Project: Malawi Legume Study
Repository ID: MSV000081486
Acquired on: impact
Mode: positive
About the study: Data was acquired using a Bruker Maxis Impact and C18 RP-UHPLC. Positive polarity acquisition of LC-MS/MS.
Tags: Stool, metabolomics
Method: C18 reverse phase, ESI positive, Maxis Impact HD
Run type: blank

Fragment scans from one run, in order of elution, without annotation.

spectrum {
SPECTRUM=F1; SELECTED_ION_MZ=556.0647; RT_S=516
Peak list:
81.031	34
108.088	11
117.089	46
175.133	66
177.135	11
184.888	11
186.124	54
201.807	11
215.142	34
227.136	11
233.175	36
234.176	13
280.262	31
282.277	14
291.210	17
298.289	12
319.172	11
329.216	13
331.216	11
342.774	15
371.246	20
430.307	15
535.517	12
536.522	14
553.851	33
554.369	100
554.451	23
554.521	16
}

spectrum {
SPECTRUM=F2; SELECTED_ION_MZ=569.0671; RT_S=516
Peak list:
81.033	87
117.090	82
175.131	33
176.132	42
184.887	48
186.120	100
215.144	44
226.952	53
233.172	40
244.166	71
255.166	32
281.147	31
313.198	39
378.835	34
387.237	32
496.841	32
533.097	32
567.430	50
}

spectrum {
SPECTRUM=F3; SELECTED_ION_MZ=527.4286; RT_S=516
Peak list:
80.948	3
90.975	3
96.093	5
158.963	3
161.018	3
190.902	7
208.912	8
213.005	3
226.954	3
228.227	3
243.231	3
281.295	3
300.278	3
300.886	4
320.877	7
346.420	4
348.793	3
356.927	3
370.796	4
467.877	3
487.469	3
490.432	3
524.332	5
524.602	3
525.367	10
525.411	19
525.859	13
527.427	100
}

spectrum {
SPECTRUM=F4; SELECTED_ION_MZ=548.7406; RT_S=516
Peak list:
87.042	13
90.979	12
108.086	13
117.089	38
118.986	12
175.134	59
176.138	12
195.059	12
233.176	35
280.244	14
282.279	44
283.280	18
285.253	18
291.220	38
295.266	14
296.264	12
297.292	16
298.348	21
302.837	13
367.319	12
432.869	12
478.992	14
529.483	15
545.387	44
545.451	21
545.886	58
546.422	17
546.489	100
}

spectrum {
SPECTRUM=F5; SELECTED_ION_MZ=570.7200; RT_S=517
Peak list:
117.092	3
157.099	1
175.133	1
186.124	2
215.145	2
233.182	1
244.166	1
273.188	1
300.298	1
409.272	1
526.896	1
563.730	1
568.421	1
568.575	1
568.715	2
569.057	2
570.720	100
}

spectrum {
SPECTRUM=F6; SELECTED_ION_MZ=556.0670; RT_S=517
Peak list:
81.029	13
117.091	100
137.109	15
157.103	8
158.110	8
166.128	8
175.133	48
176.138	15
184.883	22
186.123	45
215.144	32
226.948	9
233.176	58
244.170	22
273.188	15
280.260	15
281.295	9
282.284	25
291.212	13
292.230	8
429.297	9
535.523	21
552.627	9
553.383	9
553.851	8
554.332	11
554.374	69
554.539	11
}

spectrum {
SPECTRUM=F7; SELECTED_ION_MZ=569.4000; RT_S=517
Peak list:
81.030	58
117.090	100
175.132	22
184.890	27
186.124	43
215.150	45
241.215	25
267.179	29
271.150	24
273.181	21
282.282	27
313.197	29
314.193	23
380.249	25
448.202	22
567.423	29
}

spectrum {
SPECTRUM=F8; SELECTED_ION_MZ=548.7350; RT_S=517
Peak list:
99.074	17
117.092	86
123.115	10
146.112	29
166.128	12
175.134	50
176.135	10
195.153	10
206.889	10
233.173	36
255.167	11
282.281	19
296.276	14
298.347	32
299.307	11
299.342	12
311.278	12
313.288	11
387.241	11
489.437	10
494.456	10
505.767	12
529.468	10
545.398	13
545.882	13
546.390	16
546.482	100
546.705	18
}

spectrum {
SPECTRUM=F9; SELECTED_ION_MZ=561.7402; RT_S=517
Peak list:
81.031	58
99.081	16
117.089	100
175.134	59
186.101	16
186.126	42
215.140	35
233.175	28
244.167	59
247.826	19
248.163	20
267.175	18
273.185	35
286.865	18
291.216	16
313.200	15
331.226	15
360.741	12
380.239	19
409.273	18
487.335	14
559.388	25
559.435	15
}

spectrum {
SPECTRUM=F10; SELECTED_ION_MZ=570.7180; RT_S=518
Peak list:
81.031	2
117.091	2
157.104	1
175.132	1
186.125	2
215.143	2
233.172	1
244.162	1
267.178	1
282.279	1
352.227	1
430.279	1
438.294	1
568.563	1
568.716	1
569.047	1
570.719	100
}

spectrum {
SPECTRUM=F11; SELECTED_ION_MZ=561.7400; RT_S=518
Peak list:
81.029	33
99.079	16
115.078	8
117.092	100
118.093	8
175.131	29
186.124	47
215.146	34
233.176	14
244.167	51
255.151	10
267.175	9
273.191	8
291.216	10
302.216	8
331.223	24
340.235	9
351.224	11
380.246	17
380.752	10
438.791	9
447.291	10
467.315	9
496.836	9
545.332	8
559.380	21
559.464	10
559.511	9
}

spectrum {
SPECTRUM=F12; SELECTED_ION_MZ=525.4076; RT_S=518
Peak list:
81.030	27
90.975	26
97.102	37
166.084	35
184.889	90
190.898	63
197.123	25
201.035	42
208.915	20
216.917	21
217.064	25
272.092	26
284.805	21
309.889	24
310.302	21
369.793	26
480.156	36
482.409	22
485.110	21
507.478	23
508.397	24
522.516	27
522.583	59
522.615	70
523.371	100
523.485	34
523.582	49
523.872	94
}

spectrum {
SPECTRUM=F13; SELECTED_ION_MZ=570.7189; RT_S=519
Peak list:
81.031	2
117.091	2
157.102	1
175.136	1
186.128	1
215.145	2
233.173	1
302.208	1
505.330	1
568.719	1
570.719	100
}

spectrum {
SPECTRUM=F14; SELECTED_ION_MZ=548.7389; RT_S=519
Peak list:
99.076	12
115.079	9
117.091	100
118.087	14
137.109	9
146.025	12
146.112	18
164.155	11
173.118	14
175.132	91
233.150	9
233.177	15
279.271	9
284.812	11
296.244	12
309.233	14
309.914	12
381.156	10
387.252	10
420.498	14
508.961	9
515.302	9
534.448	11
535.515	14
545.398	12
545.892	18
546.367	23
546.484	72
}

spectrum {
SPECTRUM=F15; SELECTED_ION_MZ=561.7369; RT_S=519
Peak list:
81.031	66
99.079	17
117.091	100
175.134	29
176.135	16
184.892	12
186.126	93
204.153	13
215.146	56
233.175	21
244.166	49
247.829	16
267.174	15
273.191	32
291.224	15
302.207	28
331.228	19
409.259	15
429.280	22
447.291	18
458.327	12
487.326	15
496.334	24
525.344	12
544.466	12
559.398	15
559.515	22
559.869	12
}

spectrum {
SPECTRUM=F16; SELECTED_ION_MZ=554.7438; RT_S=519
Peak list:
81.031	28
108.088	8
115.071	5
117.090	100
118.091	6
146.114	9
157.119	9
175.134	50
184.886	8
186.124	30
195.808	6
215.145	38
233.176	10
244.162	6
273.189	12
281.292	6
282.279	9
291.220	13
331.222	8
429.291	8
448.291	7
545.364	7
551.374	14
551.634	41
551.699	7
552.040	30
552.388	6
552.612	6
}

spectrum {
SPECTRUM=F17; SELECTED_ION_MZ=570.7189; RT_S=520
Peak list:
81.030	2
117.090	3
157.112	1
175.135	1
186.123	3
233.174	1
247.833	1
267.178	1
273.191	1
496.332	1
568.719	1
569.048	1
570.719	100
}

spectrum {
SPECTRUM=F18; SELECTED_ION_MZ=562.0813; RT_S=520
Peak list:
81.030	80
99.081	20
115.075	15
117.091	100
118.093	14
175.133	54
186.126	38
215.145	83
233.179	39
234.177	11
244.165	42
247.835	37
273.187	37
302.206	22
313.207	27
331.212	11
331.754	12
351.225	23
371.239	14
380.249	11
389.253	19
390.259	12
429.280	21
438.290	13
525.354	28
545.370	12
559.386	14
}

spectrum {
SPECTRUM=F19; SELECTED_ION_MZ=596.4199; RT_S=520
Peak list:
117.095	8
184.884	13
186.896	10
189.067	13
200.950	8
216.002	11
226.942	8
231.182	10
241.122	9
246.045	8
255.054	11
282.274	8
284.809	14
285.811	8
321.258	8
401.320	10
422.409	8
558.495	9
570.732	39
571.049	46
571.337	12
571.409	17
571.727	13
578.055	9
582.020	12
593.473	11
594.419	16
596.417	100
}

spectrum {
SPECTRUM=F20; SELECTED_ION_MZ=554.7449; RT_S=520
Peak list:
81.031	43
99.080	13
115.079	22
117.090	100
157.101	15
175.130	95
186.124	49
195.799	16
204.158	25
215.144	36
233.172	29
255.162	13
273.185	12
282.279	14
291.215	31
302.203	12
313.196	9
342.772	11
349.258	11
407.311	12
429.284	16
535.516	11
551.362	18
551.522	14
551.634	38
551.711	23
552.046	10
552.638	27
}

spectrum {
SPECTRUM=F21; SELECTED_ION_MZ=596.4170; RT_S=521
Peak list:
81.031	6
134.987	7
153.024	6
217.075	7
228.184	9
258.199	7
262.923	7
264.259	6
267.197	6
282.285	12
298.292	6
325.256	7
410.401	8
438.288	7
457.329	6
570.717	43
571.057	18
571.400	14
571.728	17
577.609	7
578.536	8
582.381	6
583.030	10
583.407	7
594.388	13
594.722	11
594.769	7
596.420	100
}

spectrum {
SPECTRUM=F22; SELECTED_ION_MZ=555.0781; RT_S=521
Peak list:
81.030	19
82.033	9
108.086	22
115.077	17
117.089	99
135.105	9
137.103	10
146.112	14
157.105	22
175.133	100
186.124	52
215.149	25
216.928	11
233.174	59
234.179	9
244.168	19
245.173	11
262.199	9
280.263	15
283.285	9
292.218	10
367.262	10
425.319	9
429.283	11
551.634	31
552.518	13
552.650	11
553.354	17
}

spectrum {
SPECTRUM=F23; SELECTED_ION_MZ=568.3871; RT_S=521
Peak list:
81.032	90
115.075	33
117.089	87
175.134	94
184.890	38
186.126	100
215.146	74
247.827	62
291.214	47
331.216	55
389.252	36
447.293	41
565.552	42
}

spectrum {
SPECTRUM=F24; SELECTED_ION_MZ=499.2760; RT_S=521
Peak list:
117.090	4
162.913	5
163.019	4
168.083	4
184.072	5
184.888	18
198.995	4
226.957	9
257.111	4
282.817	8
284.818	11
285.818	8
301.029	6
336.755	4
441.297	6
455.275	4
455.313	10
457.288	6
458.303	5
479.772	5
481.416	4
496.322	7
496.582	5
496.836	9
497.272	4
497.332	12
497.381	8
499.276	100
}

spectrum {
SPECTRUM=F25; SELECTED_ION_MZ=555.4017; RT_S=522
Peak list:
80.945	10
81.030	22
99.083	21
108.087	20
117.091	100
157.106	18
166.128	11
175.133	60
176.136	12
186.125	30
215.150	10
216.924	18
233.174	26
273.186	23
282.277	15
291.211	16
298.343	11
371.252	14
389.256	15
430.289	10
447.286	14
482.879	10
487.323	20
535.508	12
552.524	15
552.632	14
553.342	10
553.521	11
}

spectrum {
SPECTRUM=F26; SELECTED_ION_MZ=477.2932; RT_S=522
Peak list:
90.977	4
91.054	7
97.064	4
184.871	4
223.259	7
253.020	4
253.046	34
254.046	15
264.211	5
271.063	5
290.835	5
309.105	34
310.109	6
310.970	4
327.119	8
365.169	100
366.170	11
366.183	11
383.173	6
406.201	6
421.190	6
421.232	41
422.233	16
423.245	9
439.254	6
461.256	4
475.401	6
}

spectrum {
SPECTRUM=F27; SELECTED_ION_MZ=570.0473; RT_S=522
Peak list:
81.031	18
117.089	8
175.135	10
186.125	9
215.145	14
233.174	8
244.169	9
267.180	7
389.260	7
447.287	5
505.327	5
565.639	6
568.378	5
570.049	100
}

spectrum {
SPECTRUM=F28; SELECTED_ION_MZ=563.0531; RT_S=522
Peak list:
81.031	73
90.975	23
99.080	38
115.074	22
117.090	67
157.121	18
175.134	31
186.126	54
206.233	18
215.146	47
233.174	32
244.166	40
247.830	100
248.165	26
267.180	19
273.179	18
282.276	19
302.211	23
310.313	23
313.197	29
351.222	23
438.301	17
447.298	20
466.302	18
467.311	21
553.360	19
561.325	21
561.396	45
}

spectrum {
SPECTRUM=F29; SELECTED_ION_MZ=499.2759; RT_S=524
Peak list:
85.100	3
99.083	4
106.945	3
123.120	3
136.090	4
162.908	7
180.917	4
191.898	3
203.127	3
226.951	5
233.153	3
252.876	3
253.052	4
259.030	3
283.262	3
284.814	8
302.828	9
352.005	4
362.847	3
366.169	4
388.847	3
455.313	3
456.313	3
496.325	15
496.527	3
496.837	12
497.338	5
499.275	100
}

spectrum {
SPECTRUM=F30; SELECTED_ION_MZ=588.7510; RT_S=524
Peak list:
79.891	31
81.030	46
117.092	53
175.127	38
176.137	32
184.889	32
213.123	39
215.148	100
285.289	29
352.813	32
525.918	37
534.379	32
539.680	33
545.775	36
585.474	76
586.322	32
586.475	45
}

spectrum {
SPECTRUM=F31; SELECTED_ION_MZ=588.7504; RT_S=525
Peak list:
117.088	97
162.912	34
186.125	100
292.215	34
372.247	35
475.871	38
505.349	35
551.639	44
561.370	62
564.393	41
568.799	37
574.494	45
575.026	53
576.364	39
585.465	63
586.466	94
}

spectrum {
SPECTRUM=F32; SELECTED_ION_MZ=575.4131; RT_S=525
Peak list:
81.031	20
99.079	16
101.073	16
101.093	11
115.073	11
117.090	100
118.095	13
137.109	23
147.113	12
175.130	39
184.888	44
186.126	29
195.153	14
204.141	10
215.161	14
233.173	23
244.167	27
245.232	11
255.149	11
273.161	11
310.839	13
559.914	18
571.724	15
572.058	49
573.367	14
573.498	90
573.907	14
575.421	37
}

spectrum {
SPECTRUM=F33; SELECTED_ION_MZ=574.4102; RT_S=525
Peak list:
81.030	7
99.082	5
117.091	22
118.098	6
135.098	4
175.131	10
186.124	25
215.142	4
233.174	16
244.167	5
255.158	5
262.720	5
273.191	9
291.726	5
429.278	4
564.880	4
570.716	19
571.053	83
571.390	100
571.725	30
572.058	13
572.415	5
}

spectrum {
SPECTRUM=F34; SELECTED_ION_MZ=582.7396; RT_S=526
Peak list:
80.948	18
81.031	33
99.079	20
101.096	13
115.075	14
117.090	100
139.069	11
175.134	31
186.122	68
215.148	40
228.818	22
233.174	35
244.167	40
247.830	18
267.175	14
273.189	15
286.854	12
302.207	26
311.217	16
322.742	13
331.224	23
342.216	14
349.227	12
352.239	17
429.278	14
505.329	12
}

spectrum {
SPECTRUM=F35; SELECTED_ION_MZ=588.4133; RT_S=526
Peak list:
81.031	36
117.091	39
175.130	15
186.126	35
273.189	26
286.857	14
351.227	18
389.251	20
466.798	14
487.325	14
502.970	14
505.328	14
547.917	13
585.473	100
586.478	30
}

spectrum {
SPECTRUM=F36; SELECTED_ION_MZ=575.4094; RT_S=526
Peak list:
77.062	8
87.046	8
108.088	9
117.091	85
118.096	10
154.006	10
175.134	37
176.134	12
184.890	11
186.123	50
200.951	20
215.147	24
226.956	11
233.175	26
244.167	32
245.016	9
261.135	11
273.186	31
279.262	9
286.209	11
291.216	8
313.198	19
389.255	16
545.348	8
572.461	9
573.342	9
573.502	100
575.411	14
}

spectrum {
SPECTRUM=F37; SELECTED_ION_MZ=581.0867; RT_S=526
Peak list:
81.031	51
99.079	17
115.075	12
117.090	91
157.104	15
175.132	38
186.124	100
215.147	25
233.175	17
244.172	15
273.189	45
302.203	20
351.226	14
371.247	13
380.251	10
409.275	13
487.334	15
525.351	14
545.370	27
578.670	9
}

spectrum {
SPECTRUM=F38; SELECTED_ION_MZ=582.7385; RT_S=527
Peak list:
80.948	13
81.031	47
117.091	100
175.131	40
186.126	82
215.147	18
233.175	35
247.829	22
267.181	18
273.190	27
291.219	19
302.210	13
313.201	16
360.253	19
487.334	17
503.324	11
505.330	12
525.357	12
525.864	12
580.456	12
}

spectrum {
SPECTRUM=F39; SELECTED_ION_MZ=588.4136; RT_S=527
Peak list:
81.029	28
99.077	14
117.090	52
186.124	36
215.144	24
233.175	26
244.168	24
273.183	27
286.855	14
305.879	20
389.251	20
429.276	16
545.362	20
585.471	100
586.475	67
}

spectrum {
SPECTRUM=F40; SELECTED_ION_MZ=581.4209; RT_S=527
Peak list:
81.031	44
117.091	100
157.110	13
175.132	36
186.126	42
215.145	62
216.150	14
233.176	22
244.170	34
247.828	36
267.172	22
273.181	24
291.216	14
302.214	14
371.244	16
380.248	16
389.247	23
409.268	20
437.281	12
438.297	19
487.334	17
}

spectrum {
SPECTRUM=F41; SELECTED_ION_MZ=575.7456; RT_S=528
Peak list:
81.031	45
99.076	25
101.095	20
108.083	15
115.074	14
117.091	100
137.100	25
146.113	15
157.103	14
157.122	21
166.127	27
175.134	75
186.125	74
201.818	12
204.153	14
215.144	30
233.175	79
244.167	47
260.188	14
273.186	27
284.820	12
291.215	12
320.244	12
371.235	13
447.292	19
505.337	15
545.372	12
573.495	67
}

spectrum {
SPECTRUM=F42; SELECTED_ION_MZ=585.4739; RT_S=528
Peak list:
81.030	81
117.091	100
118.095	15
157.101	17
175.134	30
186.124	97
215.145	59
233.177	22
234.180	16
244.166	51
247.827	19
255.156	21
267.179	15
273.186	30
302.210	15
389.252	22
487.323	17
583.395	65
583.456	23
585.470	72
}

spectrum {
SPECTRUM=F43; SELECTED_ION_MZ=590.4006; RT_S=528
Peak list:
81.029	2
117.091	3
175.136	1
186.123	3
215.147	1
233.178	1
244.167	1
247.826	1
267.183	1
273.186	1
291.220	1
447.292	1
587.552	4
588.550	2
588.733	1
590.401	100
}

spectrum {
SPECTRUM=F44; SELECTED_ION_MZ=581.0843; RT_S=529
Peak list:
81.030	74
99.081	14
101.099	9
117.091	100
175.132	68
186.124	62
215.147	31
233.174	19
244.169	38
245.083	9
248.167	22
267.177	9
273.187	36
302.208	26
302.705	12
313.195	14
331.212	13
351.227	12
371.247	8
389.253	13
429.283	14
496.320	9
}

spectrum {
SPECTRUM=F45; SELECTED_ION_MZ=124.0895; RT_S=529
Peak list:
82.064	2
83.061	2
84.062	1
97.077	1
107.061	1
124.087	100
}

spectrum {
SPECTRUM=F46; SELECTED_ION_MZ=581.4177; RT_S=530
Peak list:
81.030	52
99.079	14
115.075	7
117.091	100
157.104	8
175.133	33
186.124	60
214.138	7
215.145	31
233.174	19
244.169	35
247.827	24
267.178	15
273.188	24
302.208	20
313.195	9
331.207	8
331.230	8
380.248	10
389.249	9
409.271	8
429.284	9
447.297	10
467.309	13
545.379	7
554.376	8
}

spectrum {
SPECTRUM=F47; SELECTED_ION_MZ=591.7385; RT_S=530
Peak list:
589.394	8
589.732	10
590.066	100
}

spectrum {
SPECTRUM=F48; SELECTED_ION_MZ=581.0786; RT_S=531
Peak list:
81.031	74
115.075	32
117.091	83
157.104	15
175.133	62
186.125	100
215.144	52
233.175	32
244.167	54
247.831	28
267.178	38
273.187	38
282.279	13
302.211	29
302.710	13
313.196	15
331.201	19
331.229	16
380.248	15
429.276	34
447.299	26
467.310	15
467.807	16
496.333	28
503.320	14
505.331	13
545.369	18
554.370	14
}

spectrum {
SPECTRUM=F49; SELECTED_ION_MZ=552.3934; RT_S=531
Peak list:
282.279	7
296.259	6
298.351	5
550.628	100
552.392	18
}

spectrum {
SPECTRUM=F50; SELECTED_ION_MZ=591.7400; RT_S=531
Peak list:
589.396	10
589.729	7
590.066	100
}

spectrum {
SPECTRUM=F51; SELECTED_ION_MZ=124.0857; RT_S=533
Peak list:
83.061	6
124.087	100
}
